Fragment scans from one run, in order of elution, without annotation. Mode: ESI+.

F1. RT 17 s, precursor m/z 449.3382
strong, > 10 % at m/z 59.0617.
weak, ≤ 10 % at m/z 88.1104; 171.1460; 388.9859; 283.0168.

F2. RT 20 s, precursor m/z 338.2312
strong, > 10 % at m/z 59.0621; 177.0395; 179.0356; 60.0643; 285.0409; 60.0826; 71.0376; 88.0624; 302.0230.
weak, ≤ 10 % at m/z 232.0354; 194.0692; 255.1422; 279.1557; 256.9558; 283.0474; 230.0444; 141.0629.

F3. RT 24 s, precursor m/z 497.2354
strong, > 10 % at m/z 497.2347; 316.9206; 136.9399; 218.9428; 234.9167; 398.9247; 300.9456; 332.8940.
weak, ≤ 10 % at m/z 414.8973.

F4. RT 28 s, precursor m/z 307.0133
strong, > 10 % at m/z 307.0120.
weak, ≤ 10 % at m/z 167.0850; 224.9856; 150.9791; 208.9784; 166.9430; 166.0808; 131.0808; 289.2002; 112.8922; 209.0159; 225.0290; 225.0437; 271.1703; 249.0163; 247.1889; 246.8384; 225.1173; 166.9544.

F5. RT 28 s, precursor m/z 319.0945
strong, > 10 % at m/z 319.0977; 138.9376; 136.9398; 220.9403.
weak, ≤ 10 % at m/z 236.9151; 218.9438; 274.9102; 233.0352; 94.9291; 234.9166; 301.1599; 138.9947; 220.8970; 259.1181.

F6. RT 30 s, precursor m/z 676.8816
strong, > 10 % at m/z 425.1343; 578.8981; 453.1723; 616.9332.
weak, ≤ 10 % at m/z 496.8924; 534.8793; 616.9745; 617.1768; 594.9443; 409.1692; 316.9188; 535.1506; 218.9425; 594.9890; 409.1564; 427.1216; 453.1454; 317.1088; 480.9178; 300.9525; 592.7620; 414.9088.

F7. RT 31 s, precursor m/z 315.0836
strong, > 10 % at m/z 315.0848.
weak, ≤ 10 % at m/z 150.9779; 243.1153; 59.0628; 297.1867; 297.1259; 287.1413; 269.1261; 255.1100; 174.0895; 279.2325; 227.1199; 298.1728; 233.1104; 273.1208; 280.1991; 186.0921; 262.1901; 210.0908; 254.9132; 297.2355; 256.9603.

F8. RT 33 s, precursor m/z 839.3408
strong, > 10 % at m/z 453.1662; 425.1356; 839.3383.

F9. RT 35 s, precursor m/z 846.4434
strong, > 10 % at m/z 415.2106; 432.2374; 846.4401; 119.0858.
weak, ≤ 10 % at m/z 281.1384.

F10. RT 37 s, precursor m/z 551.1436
strong, > 10 % at m/z 453.1664; 551.1415.

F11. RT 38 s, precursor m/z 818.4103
strong, > 10 % at m/z 415.2107; 432.2374; 818.4064; 387.1797; 404.2039.
weak, ≤ 10 % at m/z 119.0851; 281.1371.

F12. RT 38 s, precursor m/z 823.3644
strong, > 10 % at m/z 437.1927; 823.3677; 409.1614.

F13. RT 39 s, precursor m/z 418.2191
strong, > 10 % at m/z 418.2197; 119.0848; 120.0895; 121.0911.
weak, ≤ 10 % at m/z 400.2005; 136.0837; 135.0762; 401.1989; 383.1662; 298.1210; 137.0833; 383.2137; 283.1492; 327.1567.

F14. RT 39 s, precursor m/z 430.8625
strong, > 10 % at m/z 133.0637; 297.1338; 279.1227; 414.2027; 415.2102.
weak, ≤ 10 % at m/z 281.1418; 151.0756; 119.0840.

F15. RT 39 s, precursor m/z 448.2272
strong, > 10 % at m/z 297.1325; 431.2039; 133.0645; 279.1227; 448.2313.
weak, ≤ 10 % at m/z 151.0741.

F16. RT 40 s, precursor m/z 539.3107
strong, > 10 % at m/z 125.1075; 539.3080; 453.1724; 438.1913; 457.1651; 503.3092; 477.1381; 477.1651.
weak, ≤ 10 % at m/z 457.1819; 455.1582; 125.0663; 522.3773; 503.4168; 455.1853; 504.3309; 454.1696; 437.1946.

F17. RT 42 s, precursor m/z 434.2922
strong, > 10 % at m/z 417.2168; 119.0855; 120.0887; 135.0801; 136.0835.
weak, ≤ 10 % at m/z 283.1428; 121.0919; 282.1405; 137.0858; 416.2147.

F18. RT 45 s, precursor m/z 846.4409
strong, > 10 % at m/z 415.2109; 432.2380; 846.4415; 119.0859.
weak, ≤ 10 % at m/z 281.1386.

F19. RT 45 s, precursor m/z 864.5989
strong, > 10 % at m/z 453.1694; 415.2163; 451.2041; 451.1590; 432.2406; 416.2156; 417.2188; 864.5966; 437.1938; 433.2282; 450.2591; 454.1648; 449.1929; 431.2174; 434.2469; 119.0876.
weak, ≤ 10 % at m/z 829.5724; 449.2713; 433.2521; 450.3173; 432.2034; 450.2837.

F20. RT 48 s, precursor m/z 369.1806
strong, > 10 % at m/z 313.1212; 369.1845; 257.0575; 83.0496.
weak, ≤ 10 % at m/z 175.0139; 352.2848.

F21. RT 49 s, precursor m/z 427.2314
strong, > 10 % at m/z 427.2372; 59.0632.
weak, ≤ 10 % at m/z 410.3160; 262.9802; 409.3129; 363.3179; 315.2489; 230.2512.

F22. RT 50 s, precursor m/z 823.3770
strong, > 10 % at m/z 437.1937; 823.3764; 409.1695.
weak, ≤ 10 % at m/z 453.1689.

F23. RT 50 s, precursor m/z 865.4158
strong, > 10 % at m/z 451.2093; 865.4078; 453.1671; 437.1935; 451.1548.

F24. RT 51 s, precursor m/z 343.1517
strong, > 10 % at m/z 163.0749; 302.1443; 105.0342; 327.0797.
weak, ≤ 10 % at m/z 301.1476; 230.2485; 308.2598; 283.1057; 326.1715; 325.2006.

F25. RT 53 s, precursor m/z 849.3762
strong, > 10 % at m/z 435.1611; 849.3765; 437.1930; 416.2134; 417.2185.
weak, ≤ 10 % at m/z 453.1680; 415.2135; 418.2187; 435.2405.

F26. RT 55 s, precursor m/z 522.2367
strong, > 10 % at m/z 449.1483; 393.0831; 522.2397; 505.2143.
weak, ≤ 10 % at m/z 337.0260; 260.9926.

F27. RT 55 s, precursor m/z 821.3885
strong, > 10 % at m/z 437.1936; 407.1808; 821.3893; 453.1693.

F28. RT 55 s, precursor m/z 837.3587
strong, > 10 % at m/z 453.1656; 423.1572; 837.3702.
weak, ≤ 10 % at m/z 437.1911; 423.2157.

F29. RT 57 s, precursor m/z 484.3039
strong, > 10 % at m/z 484.3056; 431.3519; 88.1132; 467.3725; 449.3615; 403.3556; 413.3416.
weak, ≤ 10 % at m/z 389.3390; 395.3301; 371.3267; 291.2333; 327.2018; 385.3466.

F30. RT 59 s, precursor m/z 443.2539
strong, > 10 % at m/z 443.2525; 59.0626; 389.3420.
weak, ≤ 10 % at m/z 407.3507; 425.3604; 119.0845; 147.1145; 371.3279.

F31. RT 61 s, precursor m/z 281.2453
strong, > 10 % at m/z 151.0282; 150.0258; 149.0234; 207.0911.
weak, ≤ 10 % at m/z 133.0653; 206.0861; 263.2352; 122.0319; 245.2287; 121.0273.

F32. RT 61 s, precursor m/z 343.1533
strong, > 10 % at m/z 163.0759; 302.1454; 105.0344; 301.1444.
weak, ≤ 10 % at m/z 283.2041; 282.9548.

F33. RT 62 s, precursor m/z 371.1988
strong, > 10 % at m/z 371.1943; 59.0627; 315.1429.
weak, ≤ 10 % at m/z 268.2600; 185.1320; 157.0996; 175.0149; 119.0857; 275.2709; 145.1011.

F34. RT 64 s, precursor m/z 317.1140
strong, > 10 % at m/z 317.1141; 282.2509; 300.2625.
weak, ≤ 10 % at m/z 256.9590; 264.2409; 246.2286; 254.2564; 281.2524; 258.2502.

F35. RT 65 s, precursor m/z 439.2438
strong, > 10 % at m/z 119.0857; 439.2431; 261.1146; 421.3252; 403.3251; 421.3554; 133.0642; 338.2039; 385.3134.
weak, ≤ 10 % at m/z 305.1731; 129.0529; 386.3281; 422.3397; 379.1345; 203.1406; 101.1093; 403.3518; 59.0615; 223.1670; 127.0936; 368.3020; 91.0533.

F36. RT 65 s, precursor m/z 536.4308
strong, > 10 % at m/z 501.3909; 223.1702; 519.2376; 465.3685; 519.3994; 277.2188; 483.3833; 449.1500; 393.0861; 405.2971.
weak, ≤ 10 % at m/z 407.3057; 205.1593; 399.1736; 279.1206; 251.2008; 371.2950; 439.3778; 454.1721; 337.0269.

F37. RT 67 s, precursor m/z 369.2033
strong, > 10 % at m/z 275.2786; 274.2776; 119.0823; 59.0635; 313.1183; 133.0674; 102.1333; 153.0334; 327.0941; 310.1877.
weak, ≤ 10 % at m/z 249.0466; 352.1866; 351.3210; 213.0672; 145.1055; 310.2698; 310.2872; 278.0784; 278.0973; 100.0746.

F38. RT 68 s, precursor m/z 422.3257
strong, > 10 % at m/z 422.3251.
weak, ≤ 10 % at m/z 349.1021; 405.1555; 387.2777; 405.3117; 405.2004; 405.2929; 405.2515; 405.3368; 381.1216; 362.1505; 81.0724; 387.3033; 85.0275; 380.2142; 359.3103; 88.1132; 321.2380; 175.0170; 159.1190; 95.0862; 260.9607.

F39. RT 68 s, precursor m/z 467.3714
strong, > 10 % at m/z 467.3707; 431.3486; 449.3663; 413.3381.
weak, ≤ 10 % at m/z 403.3596; 407.1558; 389.3440; 347.1595; 385.3573; 71.0633; 347.1407; 265.2219; 432.3179; 217.1881; 279.2305; 337.2409; 291.2321; 305.2459; 403.3348; 255.2298; 175.1458; 395.3277.

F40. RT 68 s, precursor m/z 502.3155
strong, > 10 % at m/z 502.3126; 88.1122; 485.3851; 467.3722.
weak, ≤ 10 % at m/z 281.2518; 263.2346; 169.1223; 420.1868; 245.2324; 205.1415; 361.2692; 274.2740; 299.2558; 59.0626; 484.3608; 467.3516; 449.3731; 133.0982; 449.3499; 485.2605; 485.3304; 119.0872.

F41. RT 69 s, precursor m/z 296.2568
strong, > 10 % at m/z 149.0231; 279.1581; 205.0852; 296.2550.

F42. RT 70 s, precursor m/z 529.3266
strong, > 10 % at m/z 529.3242; 494.3907; 512.4007.
weak, ≤ 10 % at m/z 456.2914; 476.3813; 59.0620; 344.2677; 516.3004; 301.1412; 512.3611; 352.2608; 297.2400; 219.1719; 88.1208; 469.1276; 229.2194; 372.2444; 371.2348; 133.0822; 316.2419; 274.2781; 274.2652.

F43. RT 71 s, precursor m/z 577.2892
strong, > 10 % at m/z 577.2924; 59.0614.
weak, ≤ 10 % at m/z 519.3107; 517.2991; 559.4691; 559.3699; 419.1800; 560.3824; 519.3492; 559.3989; 282.1645; 233.1907; 133.0960; 299.2485; 542.3591; 456.9220.

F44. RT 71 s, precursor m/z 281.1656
strong, > 10 % at m/z 151.0273; 150.0257; 149.0221; 281.1619; 207.0907.
weak, ≤ 10 % at m/z 206.0874; 121.0276; 205.0863.

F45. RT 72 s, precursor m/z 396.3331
strong, > 10 % at m/z 379.3036; 396.3340; 263.1311; 239.1443; 133.0853; 135.0780.
weak, ≤ 10 % at m/z 133.0629; 89.0627; 177.1134; 379.2168; 107.0857; 207.1040.

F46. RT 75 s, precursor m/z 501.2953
strong, > 10 % at m/z 501.2917; 59.0624.
weak, ≤ 10 % at m/z 458.2360; 483.3766; 466.3648; 465.3681.

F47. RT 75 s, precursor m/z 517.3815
strong, > 10 % at m/z 458.2356; 517.3779; 499.3756; 457.2300; 104.1071.
weak, ≤ 10 % at m/z 457.2570; 463.3696; 311.2599.

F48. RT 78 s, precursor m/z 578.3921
strong, > 10 % at m/z 520.3394; 578.3943; 184.0733.
weak, ≤ 10 % at m/z 502.3269.

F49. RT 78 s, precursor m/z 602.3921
strong, > 10 % at m/z 544.3405; 602.3939; 184.0732.
weak, ≤ 10 % at m/z 526.3306.

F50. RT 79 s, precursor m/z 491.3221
strong, > 10 % at m/z 491.3243; 431.1755.
weak, ≤ 10 % at m/z 473.3634; 184.0724; 437.3538; 455.3503; 223.0559; 375.1059; 431.2532; 104.1073; 279.1193; 432.2195; 391.2845; 387.2426; 375.1240; 341.2442; 166.0678; 489.7766; 432.1769; 377.2769; 353.2618; 327.1326.

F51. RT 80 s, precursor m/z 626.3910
strong, > 10 % at m/z 568.3399; 626.3904.
weak, ≤ 10 % at m/z 184.0727; 550.3328.

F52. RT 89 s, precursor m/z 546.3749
strong, > 10 % at m/z 184.0732; 528.3445; 104.1071.
weak, ≤ 10 % at m/z 529.3716; 124.9998.

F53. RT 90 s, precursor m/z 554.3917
strong, > 10 % at m/z 496.3405; 184.0730; 554.3925.
weak, ≤ 10 % at m/z 478.3281.

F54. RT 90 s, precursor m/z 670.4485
strong, > 10 % at m/z 496.3412; 670.4524; 184.0730.
weak, ≤ 10 % at m/z 478.3276.

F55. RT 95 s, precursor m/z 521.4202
strong, > 10 % at m/z 184.0727; 521.4169; 503.3351; 503.4068; 462.2566; 185.0769; 104.1077; 391.3626; 485.4051; 467.3847.
weak, ≤ 10 % at m/z 444.2670; 504.2556; 105.1112; 124.9986; 461.2557; 361.2693; 338.2789; 347.2980; 86.0961; 223.1702; 519.6796.

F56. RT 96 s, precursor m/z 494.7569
strong, > 10 % at m/z 477.3889; 476.3804; 458.3836; 184.0721; 473.2855; 431.2039; 459.3814; 375.1831; 104.1072; 305.2466; 478.3153; 441.3841.

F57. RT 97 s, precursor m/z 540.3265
strong, > 10 % at m/z 540.3191; 522.4191; 437.2003; 505.4233; 496.3336; 504.4018.
weak, ≤ 10 % at m/z 504.4261; 104.1087; 523.4235; 487.4103; 486.3953; 528.3550; 469.3932; 184.0707; 391.3576; 379.2902; 468.3828; 320.2832; 376.3651; 486.4115; 481.1972; 392.3733.

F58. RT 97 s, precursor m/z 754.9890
strong, > 10 % at m/z 518.3204; 496.3401; 754.9929; 459.2466.
weak, ≤ 10 % at m/z 184.0735; 519.3254; 478.3293; 497.3375; 104.1064.

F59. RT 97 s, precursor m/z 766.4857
strong, > 10 % at m/z 518.3217; 519.3195; 766.4877; 459.2474.
weak, ≤ 10 % at m/z 460.2497.

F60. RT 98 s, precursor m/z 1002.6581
strong, > 10 % at m/z 1002.6572; 991.6716.
weak, ≤ 10 % at m/z 496.3360; 992.6796; 518.3231; 534.2963; 754.9902; 510.3566; 497.3453.

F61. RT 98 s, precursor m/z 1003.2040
strong, > 10 % at m/z 992.6747; 991.6732; 496.3411; 518.3214; 497.3408; 993.6816.
weak, ≤ 10 % at m/z 519.3261; 755.4857; 510.3552; 104.1077; 184.0725; 999.9574; 478.3306.

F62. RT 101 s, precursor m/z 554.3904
strong, > 10 % at m/z 496.3405; 554.3942; 184.0737.
weak, ≤ 10 % at m/z 478.3304.

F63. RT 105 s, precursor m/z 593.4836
strong, > 10 % at m/z 593.4783; 558.4600; 279.2291; 575.4676; 280.2318; 540.4366; 557.4512; 277.2098; 403.3539.
weak, ≤ 10 % at m/z 576.4539; 533.3524; 305.2502; 576.4766; 534.2750; 278.2188; 539.4641; 557.4736; 523.3521; 539.4396; 464.3764; 461.3567; 435.3765.

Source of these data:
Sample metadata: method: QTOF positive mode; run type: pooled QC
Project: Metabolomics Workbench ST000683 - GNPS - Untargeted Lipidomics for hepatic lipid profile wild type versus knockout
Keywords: Metabolomics Workbench, ST000683, MS analysis
